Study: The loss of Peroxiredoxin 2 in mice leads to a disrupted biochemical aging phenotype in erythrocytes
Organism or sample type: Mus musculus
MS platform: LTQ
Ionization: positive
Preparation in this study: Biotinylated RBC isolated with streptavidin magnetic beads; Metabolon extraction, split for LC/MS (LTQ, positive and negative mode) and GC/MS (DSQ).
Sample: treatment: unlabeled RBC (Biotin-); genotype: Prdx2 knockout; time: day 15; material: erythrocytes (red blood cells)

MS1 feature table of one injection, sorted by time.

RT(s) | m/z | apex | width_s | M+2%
319 | 530.5 | 9.0e3 | 3 | -
320 | 700.3 | 3.6e4 | 6 | -
320 | 863.7 | 3.2e4 | 2 | -
320 | 532.3 | 3.0e4 | 3 | -
320 | 533.4 | 2.9e4 | 18 | -
320 | 775.2 | 2.5e4 | 5 | -
320 | 242.2 | 2.2e4 | 12 | -
320 | 351.3 | 1.9e4 | 4 | -
320 | 176.1 | 1.4e4 | 9 | -
320 | 546.4 | 1.2e4 | 2 | -
320 | 522.6 | 5.8e4 | 3 | -
320 | 838.6 | 5.3e4 | 13 | -
320 | 728.3 | 4.8e4 | 5 | -
320 | 378.2 | 3.8e4 | 4 | -
320 | 780.5 | 2.7e4 | 4 | -
320 | 580.1 | 2.5e4 | 2 | -
320 | 650.4 | 2.2e4 | 4 | -
320 | 340.3 | 2.0e4 | 8 | -
320 | 841.8 | 1.8e4 | 3 | -
320 | 750.4 | 1.8e4 | 5 | -
320 | 282.2 | 1.7e4 | 16 | -
320 | 722.0 | 1.3e4 | 2 | -
320 | 127.2 | 1.1e4 | 5 | -
320 | 806.5 | 5.9e4 | 8 | -
320 | 302.2 | 5.2e4 | 2 | -
320 | 171.2 | 4.0e4 | 23 | -
320 | 510.3 | 2.8e4 | 6 | -
320 | 763.3 | 2.6e4 | 2 | -
320 | 823.9 | 2.6e4 | 3 | -
320 | 285.2 | 2.5e4 | 13 | -
320 | 253.3 | 2.5e4 | 14 | -
320 | 612.4 | 2.0e4 | 9 | -
320 | 511.3 | 1.8e4 | 6 | -
320 | 822.3 | 1.8e4 | 3 | -
320 | 680.4 | 1.8e4 | 5 | -
320 | 548.2 | 1.7e4 | 7 | -
320 | 702.2 | 1.7e4 | 2 | -
320 | 903.0 | 1.6e4 | 5 | -
320 | 692.5 | 1.6e4 | 3 | -
320 | 222.2 | 1.4e4 | 10 | -
320 | 721.3 | 1.4e4 | 6 | -
320 | 665.5 | 1.2e4 | 5 | -
320 | 877.4 | 1.1e4 | 3 | -
321 | 375.4 | 5.9e4 | 3 | -
321 | 411.4 | 5.5e4 | 17 | -
321 | 968.9 | 4.5e4 | 5 | -
321 | 521.5 | 3.4e4 | 4 | -
321 | 759.6 | 3.2e4 | 2 | -
321 | 405.3 | 2.7e4 | 14 | -
321 | 500.2 | 2.6e4 | 3 | -
321 | 606.4 | 1.1e4 | 3 | -
321 | 143.2 | 9.3e3 | 4 | -
321 | 115.1 | 9.3e3 | 3 | -
321 | 295.2 | 4.6e4 | 9 | -
321 | 289.3 | 3.5e4 | 5 | -
321 | 799.4 | 2.2e4 | 10 | -
321 | 686.2 | 2.0e4 | 3 | -
321 | 193.2 | 1.4e4 | 4 | -
321 | 538.1 | 1.0e4 | 2 | -
322 | 778.5 | 5.8e4 | 11 | -
322 | 390.4 | 4.4e4 | 16 | -
322 | 241.2 | 3.5e4 | 8 | -
322 | 453.6 | 3.3e4 | 9 | -
322 | 668.4 | 2.5e4 | 2 | -
322 | 821.6 | 2.0e4 | 4 | -
322 | 788.3 | 1.9e4 | 6 | -
322 | 712.3 | 1.7e4 | 8 | -
322 | 608.4 | 1.2e4 | 5 | -
322 | 690.1 | 1.1e4 | 4 | -
322 | 385.3 | 6.9e4 | 3 | -
322 | 300.2 | 6.7e4 | 9 | -
322 | 386.2 | 3.8e4 | 7 | -
322 | 790.4 | 2.9e4 | 9 | -
322 | 646.3 | 2.4e4 | 4 | -
322 | 462.2 | 2.4e4 | 5 | -
322 | 439.4 | 2.3e4 | 9 | -
322 | 499.3 | 1.4e4 | 12 | -
322 | 190.2 | 1.4e4 | 8 | -
322 | 802.5 | 1.2e4 | 6 | -
322 | 258.1 | 4.4e4 | 9 | -
322 | 287.1 | 4.0e4 | 2 | -
322 | 259.2 | 3.7e4 | 5 | -
322 | 641.0 | 2.7e4 | 4 | -
322 | 517.4 | 2.0e4 | 5 | -
322 | 718.5 | 1.5e4 | 4 | -
323 | 152.2 | 6.0e4 | 30 | -
323 | 814.4 | 4.1e4 | 5 | -
323 | 542.2 | 3.2e4 | 6 | -
323 | 840.5 | 2.9e4 | 5 | -
323 | 620.2 | 2.4e4 | 3 | -
323 | 810.2 | 2.4e4 | 3 | -
323 | 769.7 | 2.1e4 | 7 | -
323 | 586.4 | 2.0e4 | 10 | -
323 | 814.6 | 5.7e4 | 3 | -
323 | 166.1 | 4.6e4 | 24 | -
323 | 303.3 | 4.4e4 | 5 | -
323 | 114.2 | 3.9e4 | 20 | -
323 | 223.1 | 3.6e4 | 11 | -
323 | 476.1 | 3.4e4 | 3 | -
323 | 416.2 | 2.9e4 | 9 | -
